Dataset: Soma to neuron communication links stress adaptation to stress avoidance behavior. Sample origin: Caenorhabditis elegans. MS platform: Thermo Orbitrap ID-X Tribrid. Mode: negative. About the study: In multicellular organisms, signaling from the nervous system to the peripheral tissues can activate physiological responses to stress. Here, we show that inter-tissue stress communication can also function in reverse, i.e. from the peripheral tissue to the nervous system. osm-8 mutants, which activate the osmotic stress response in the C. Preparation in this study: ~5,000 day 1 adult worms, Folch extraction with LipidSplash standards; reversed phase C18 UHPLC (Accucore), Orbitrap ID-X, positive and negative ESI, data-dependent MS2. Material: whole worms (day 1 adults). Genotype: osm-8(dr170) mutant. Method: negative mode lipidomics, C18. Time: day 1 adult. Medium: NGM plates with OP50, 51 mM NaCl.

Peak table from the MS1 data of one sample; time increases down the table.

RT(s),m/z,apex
39,433.1170,2.4e5
39,317.1394,1.7e5
39,293.1796,1.7e5
39,460.1360,1.2e5
39,313.0973,7.5e4
39,349.1057,7.1e4
39,353.1371,6.1e4
39,325.1842,6.0e4
39,321.1110,4.8e4
39,425.1581,4.6e4
39,311.0903,4.4e4
39,297.0975,4.2e4
39,254.0783,4.1e4
41,353.0134,2.2e5
41,293.0797,1.3e5
41,275.0692,1.2e5
41,267.1239,1.1e5
41,341.0989,9.2e4
41,333.1110,8.9e4
41,355.1098,7.6e4
41,365.1370,7.3e4
41,282.0844,7.2e4
41,409.1630,7.1e4
41,315.1004,7.0e4
41,320.0988,6.5e4
41,291.0641,6.3e4
41,295.0954,6.1e4
41,331.0954,5.9e4
41,365.1007,5.7e4
41,367.1161,5.4e4
41,381.1317,5.3e4
41,393.1685,5.3e4
41,295.0768,5.2e4
41,360.1297,5.1e4
41,263.9498,4.9e4
41,363.1213,4.5e4
41,332.0589,4.4e4
41,367.1526,4.3e4
41,437.1946,4.2e4
41,543.2228,4.2e4
41,441.3219,3.8e4
41,437.1581,3.7e4
41,392.1196,3.7e4
42,451.1705,1.9e5
42,351.1212,1.0e5
42,335.1266,9.0e4
42,307.0954,7.7e4
42,279.1004,6.7e4
42,300.1815,6.7e4
42,379.1528,6.2e4
42,323.0903,5.8e4
42,397.1631,4.8e4
42,253.0717,4.4e4
42,407.1475,3.7e4
44,277.1079,1.2e5
44,291.0073,9.9e4
44,296.0822,8.9e4
44,275.1289,8.1e4
44,298.9427,4.4e4
45,256.1553,1.9e5
45,333.1924,1.9e5
45,295.1185,1.2e5
45,319.1328,1.2e5
45,277.1228,1.1e5
45,356.1031,8.0e4
45,311.1135,7.4e4
45,293.1030,7.0e4
45,291.1238,7.0e4
45,291.0775,6.2e4
45,309.1343,5.6e4
45,267.0873,4.5e4
45,301.1445,4.2e4
45,459.2962,4.0e4
47,414.2131,1.9e5
47,341.1603,1.8e5
47,583.3597,1.7e5
47,307.0106,9.9e4
47,281.1031,8.9e4
47,265.1081,6.0e4
47,334.1659,5.8e4
47,251.0922,5.7e4
47,270.1710,5.0e4
47,411.2021,4.7e4
47,259.0974,4.6e4
48,314.2336,1.0e5
48,282.1710,8.9e4
48,485.1927,5.9e4
48,319.1552,4.9e4
50,331.2125,2.6e5
50,263.1287,2.5e5
50,345.1916,1.8e5
50,397.1403,6.6e4
50,455.2283,5.2e4
50,377.2553,5.0e4
51,274.0390,2.6e5
51,256.1917,2.6e5
51,281.1394,2.0e5
51,269.1394,1.8e5
51,261.1131,1.3e5
51,339.1447,1.2e5
51,261.1342,1.1e5
51,302.9848,1.0e5
51,288.1968,9.3e4
51,460.1361,8.4e4
51,297.0835,6.4e4
51,340.2127,6.1e4
51,337.1656,5.9e4
51,381.1917,5.3e4
51,361.1797,4.9e4
51,337.2018,4.9e4
51,258.1426,4.2e4
51,419.2649,4.1e4
51,290.1327,3.8e4
51,268.1917,3.7e4
53,269.1757,2.1e5
53,255.1600,1.7e5
53,267.1601,1.6e5
53,251.1287,1.3e5
53,257.1756,1.1e5
53,339.1810,8.2e4
53,280.1191,7.0e4
53,397.2228,6.6e4
53,365.1966,6.1e4
53,379.2122,5.0e4
53,344.1792,4.9e4
53,351.1811,3.7e4
54,283.1914,1.9e5
54,285.1707,1.6e5
54,271.1550,1.4e5
54,265.1443,1.2e5
54,276.1967,1.1e5
54,371.0472,9.3e4
54,295.1551,9.2e4
54,506.2521,8.4e4
54,323.1499,7.8e4
54,339.2174,6.8e4
54,343.2487,5.2e4
54,301.0055,4.7e4
54,388.2056,3.9e4
56,294.0694,2.5e5
56,347.0571,1.6e5
56,374.0762,1.5e5
56,826.5427,1.5e5
56,285.0288,1.1e5
56,357.2279,1.0e5
56,457.1387,9.1e4
56,371.1017,8.4e4
56,413.2542,8.3e4
56,349.0541,6.9e4
56,376.1691,4.2e4
56,441.2854,4.0e4
56,302.9611,3.8e4
56,274.1012,3.7e4
57,311.0808,2.3e5
57,295.0669,2.1e5
57,250.1563,1.1e5
57,359.2437,8.4e4
57,347.1860,6.7e4
57,300.9631,6.5e4
57,866.5374,5.4e4
57,441.2126,4.9e4
57,272.1220,4.7e4
57,294.1346,4.7e4
59,377.0034,2.4e5
59,323.1863,9.6e4
59,291.9974,7.7e4
59,387.2749,5.9e4
59,439.9990,5.4e4
59,250.1527,4.3e4
60,367.2123,7.7e4
60,332.1431,5.6e4
62,313.0972,1.1e5
62,279.1600,1.0e5
62,263.1688,7.2e4
62,314.2125,6.7e4
62,291.1601,5.3e4
62,561.2548,4.6e4
63,297.1707,1.2e5
63,273.1706,1.2e5
63,281.1758,1.1e5
63,543.2235,1.0e5
63,349.2017,1.0e5
63,355.2487,9.1e4
63,427.2698,6.9e4
63,300.1898,6.6e4
63,697.3925,4.6e4
65,297.2070,1.3e5
65,436.2466,1.3e5
65,483.3322,1.1e5
65,299.0626,9.9e4
65,381.2278,9.1e4
65,505.2290,8.5e4
65,353.2331,8.2e4
65,455.3008,8.1e4
65,383.2071,7.7e4
65,429.2854,7.2e4
65,385.0627,7.1e4
65,454.1927,7.1e4
65,427.3061,6.9e4
65,307.1549,5.9e4
65,485.2388,5.5e4
65,415.1609,4.9e4
66,325.2383,2.6e5
66,297.1065,2.2e5
66,453.2339,2.2e5
66,359.2072,2.1e5
66,299.0061,2.0e5
66,347.2072,2.0e5
66,294.0739,1.6e5
66,329.1969,1.6e5
66,317.1968,1.6e5
66,329.2333,1.4e5
66,371.2436,1.4e5
66,317.9766,1.4e5
66,253.1807,1.4e5
66,295.1914,1.2e5
66,493.2286,1.2e5
66,371.2801,1.2e5
66,441.3219,1.2e5
66,369.2643,1.1e5
66,509.2602,9.9e4
66,640.3997,9.8e4
66,415.2698,9.8e4
66,349.1864,9.8e4
66,341.1238,9.7e4
66,383.2435,9.5e4
66,475.2905,9.4e4
66,288.0306,8.9e4
66,288.1897,8.8e4
66,501.2337,8.6e4
66,345.1188,8.4e4
66,369.2279,8.4e4
66,353.1966,8.3e4
66,435.1868,8.3e4
66,527.2709,8.0e4
66,447.1869,7.9e4
66,341.2695,7.8e4
66,436.1824,7.8e4
66,474.2861,7.7e4
66,315.2174,7.4e4
66,432.2319,6.7e4
66,445.2804,6.3e4
66,613.3065,6.1e4
68,416.0216,2.4e5
68,371.2071,1.7e5
68,389.2178,1.5e5
68,445.0659,1.5e5
68,429.1915,1.5e5
68,333.2070,1.5e5
68,508.2675,1.4e5
68,470.1876,1.3e5
68,313.2019,1.3e5
68,339.2537,1.3e5
68,363.1658,1.2e5
68,531.3173,1.2e5
68,265.1807,1.1e5
68,547.3122,1.1e5
68,401.2542,1.1e5
68,369.3008,1.0e5
68,419.2647,9.7e4
68,425.3270,9.4e4
68,519.2446,9.2e4
68,457.2072,8.6e4
68,411.2386,8.4e4
68,421.2441,8.0e4
68,316.1482,7.4e4
68,510.2187,7.4e4
68,492.2084,7.2e4
68,403.2697,7.0e4
68,555.2655,6.9e4
68,457.3168,5.6e4
68,439.2697,4.7e4
69,328.1666,2.1e5
69,311.1863,2.0e5
69,473.1890,2.0e5
69,299.1863,2.0e5
69,321.1706,2.0e5
69,536.2360,1.9e5
69,333.1920,1.6e5
69,289.2020,1.4e5
69,473.1802,1.4e5
69,449.2026,1.3e5
69,261.0978,1.2e5
69,299.0814,1.2e5
69,427.0554,1.2e5
69,325.2020,1.2e5
69,385.2228,1.1e5
69,355.2123,1.0e5
69,373.2229,1.0e5
69,547.2758,1.0e5
69,355.1396,9.7e4
69,397.2592,9.4e4
69,393.2128,9.3e4
69,487.2911,8.9e4
69,305.1241,8.8e4
69,471.2595,8.7e4
69,537.2554,8.3e4
69,318.1475,8.2e4
69,551.2707,8.2e4
69,311.1686,8.1e4
69,360.1742,8.0e4
69,536.2996,8.0e4
69,307.1914,8.0e4
69,450.1977,7.9e4
69,479.2132,7.4e4
69,301.0928,7.4e4
69,443.1920,7.4e4
69,274.1014,7.3e4
69,427.1972,7.2e4
69,551.3075,7.1e4
69,579.3023,7.1e4
69,523.2756,6.8e4
69,575.3071,6.3e4
69,539.2706,6.3e4
69,515.2497,6.2e4
69,503.2131,6.1e4
71,285.2070,2.7e5
71,492.2730,2.5e5
71,339.2902,2.5e5
71,335.2226,2.3e5
71,447.2233,2.3e5
71,427.2336,2.1e5
71,327.1812,2.0e5
71,510.2837,1.9e5
71,505.2653,1.9e5
71,415.1971,1.7e5
71,361.2228,1.7e5
71,449.2389,1.7e5
71,469.2286,1.5e5
71,493.2653,1.5e5
71,383.2800,1.4e5
71,319.1397,1.4e5
71,351.2173,1.4e5
71,341.1966,1.4e5
71,443.2649,1.4e5
71,303.1812,1.3e5
71,301.2020,1.3e5
71,325.1656,1.3e5
71,391.1607,1.3e5
71,476.1921,1.3e5
71,413.2905,1.2e5
71,285.0979,1.1e5
71,490.2568,1.1e5
71,403.1607,1.1e5
71,309.1014,1.1e5
71,385.2593,1.1e5
71,307.1400,1.1e5
71,506.2888,1.1e5
71,397.2226,1.0e5
71,395.2436,1.0e5
71,359.1344,9.9e4
71,346.1584,9.8e4
71,416.2368,9.6e4
71,461.2755,9.5e4
71,463.2550,9.5e4
71,277.1808,9.5e4
71,256.1998,9.3e4
71,535.3119,9.1e4
71,447.2598,8.7e4
71,501.3068,8.5e4
71,271.0823,8.5e4
71,491.2860,8.2e4
71,383.1706,8.2e4
71,323.2227,8.0e4
71,565.2861,7.9e4
71,325.1292,7.9e4
71,563.3072,7.8e4
71,495.2447,7.7e4
71,401.2906,7.7e4
71,441.2853,7.4e4
71,409.2076,7.2e4
71,605.3175,7.0e4
71,330.1639,6.9e4
71,554.2450,6.8e4
71,389.1451,6.8e4
71,392.1557,5.8e4
71,587.3438,5.6e4
71,321.1917,5.5e4
71,371.1342,4.8e4
73,275.1499,2.7e5
73,407.1919,2.7e5
73,395.1919,2.5e5
73,461.2393,2.4e5
73,313.2383,2.2e5
73,379.1970,2.2e5
73,293.0867,2.1e5
73,405.1762,2.1e5
73,291.0909,2.0e5
73,321.1554,2.0e5
73,419.1920,1.9e5
73,363.2021,1.8e5
73,491.2493,1.8e5
73,477.2703,1.7e5
73,417.1763,1.6e5
73,481.2285,1.6e5
73,433.2441,1.6e5
73,463.2183,1.5e5
73,405.2127,1.5e5
73,421.2077,1.5e5
73,312.2262,1.4e5
